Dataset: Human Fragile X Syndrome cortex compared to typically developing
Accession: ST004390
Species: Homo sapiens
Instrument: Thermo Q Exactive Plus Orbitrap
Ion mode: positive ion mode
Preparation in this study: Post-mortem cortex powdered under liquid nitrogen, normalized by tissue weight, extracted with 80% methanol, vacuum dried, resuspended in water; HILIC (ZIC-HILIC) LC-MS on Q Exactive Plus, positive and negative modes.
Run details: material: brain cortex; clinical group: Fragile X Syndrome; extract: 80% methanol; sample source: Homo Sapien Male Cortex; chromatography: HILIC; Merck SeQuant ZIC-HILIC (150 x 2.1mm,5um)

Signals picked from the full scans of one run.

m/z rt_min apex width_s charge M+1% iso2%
828.588 9.83 1.9e5 24 - - -
438.842 9.83 1.3e5 13 - - -
380.131 9.83 1.2e5 16 - - -
679.352 9.83 1.2e5 10 - - -
237.090 9.83 1.2e5 17 - - -
224.073 9.83 8.1e4 9 - - -
710.220 9.85 5.6e5 23 - - -
245.056 9.85 3.4e5 17 - - -
621.694 9.85 3.2e5 39 - - -
709.648 9.85 2.2e5 23 - - -
336.105 9.85 2.0e5 16 - - -
621.067 9.85 1.4e5 23 - - -
214.099 9.85 9.8e4 43 - - -
621.443 9.88 5.6e5 29 - - -
709.791 9.88 5.1e5 23 - - -
710.364 9.88 4.1e5 20 - - -
593.184 9.88 1.9e5 22 - - -
131.118 9.88 1.8e5 34 - - -
262.139 9.88 1.7e5 27 - - -
190.107 9.88 1.2e5 62 - - -
233.101 9.88 7.5e4 14 - - -
144.138 9.88 6.9e4 22 - - -
621.318 9.90 5.1e5 27 - - -
215.154 9.90 4.3e5 11 - - -
447.067 9.90 2.7e5 16 - - -
679.209 9.90 2.5e5 16 - - -
246.181 9.90 1.8e5 17 - - -
120.089 9.90 9.6e4 19 - - -
324.059 9.93 2.7e5 21 - - -
118.065 9.93 8.2e4 49 - - -
219.005 9.95 5.1e5 19 - - -
710.506 9.95 2.7e5 21 - - -
237.016 9.95 2.5e5 16 - - -
150.027 9.95 1.4e5 70 - - -
139.039 9.95 1.2e5 13 - - -
828.422 9.97 2.4e5 26 - - -
128.071 9.97 1.4e5 46 - - -
191.066 10.00 3.3e5 20 - - -
122.027 10.00 2.9e5 40 - - -
348.070 10.00 2.4e5 19 - - -
120.066 10.00 2.0e5 23 - - -
711.862 10.00 1.9e5 10 - - -
346.125 10.00 1.9e5 36 - - -
213.094 10.00 1.0e5 14 - - -
323.090 10.00 9.6e4 29 - - -
313.029 10.02 3.8e5 14 - - -
621.569 10.02 3.8e5 43 - - -
276.155 10.02 1.9e5 17 - - -
244.079 10.02 1.5e5 9 - - -
382.100 10.02 1.4e5 11 - - -
304.161 10.04 3.4e5 14 - - -
827.920 10.04 3.3e5 21 - - -
205.082 10.04 3.2e5 10 - - -
274.014 10.04 3.0e5 17 - - -
359.084 10.04 2.6e5 14 - - -
166.086 10.04 2.5e5 85 - - -
148.097 10.04 2.3e5 21 - - -
309.094 10.07 3.9e5 46 - - -
508.003 10.07 2.6e5 23 - - -
244.066 10.07 2.3e5 20 - - -
158.027 10.07 1.9e5 19 - - -
405.161 10.07 1.1e5 13 - - -
150.058 10.07 9.2e4 39 - - -
828.086 10.09 3.0e5 19 - - -
405.009 10.09 1.8e5 21 - - -
106.108 10.09 1.5e5 13 - - -
179.048 10.09 1.4e5 49 - - -
200.184 10.09 1.3e5 146 - - -
159.076 10.09 1.1e5 11 - - -
383.103 10.09 9.4e4 9 - - -
204.056 10.12 3.3e5 13 - - -
828.255 10.12 2.7e5 39 - - -
303.047 10.12 2.3e5 14 - - -
710.791 10.12 2.2e5 14 - - -
301.017 10.12 1.5e5 14 - - -
398.993 10.12 1.2e5 10 - - -
234.077 10.14 2.1e5 14 - - -
280.162 10.14 1.0e5 9 - - -
205.118 10.16 4.4e5 17 - - -
766.465 10.16 2.2e5 10 - - -
309.131 10.16 1.7e5 16 - - -
294.111 10.16 1.7e5 23 - - -
281.030 10.16 1.2e5 9 - - -
319.113 10.16 9.7e4 14 - - -
621.944 10.19 1.5e5 11 - - -
104.128 10.21 1.9e5 16 - - -
212.091 10.21 1.3e5 22 - - -
373.321 10.21 9.1e4 19 - - -
711.933 10.23 2.7e5 19 - - -
408.160 10.23 1.6e5 16 - - -
407.152 10.26 4.9e5 21 - - -
621.694 10.26 3.0e5 9 - - -
152.057 10.28 4.7e5 21 - - -
265.111 10.28 4.4e5 32 - - -
712.005 10.28 1.9e5 11 - - -
386.047 10.28 1.8e5 21 - - -
304.025 10.28 1.4e5 23 - - -
128.071 10.28 1.0e5 73 - - -
104.120 10.31 6.3e5 9 - - -
621.443 10.31 3.0e5 29 - - -
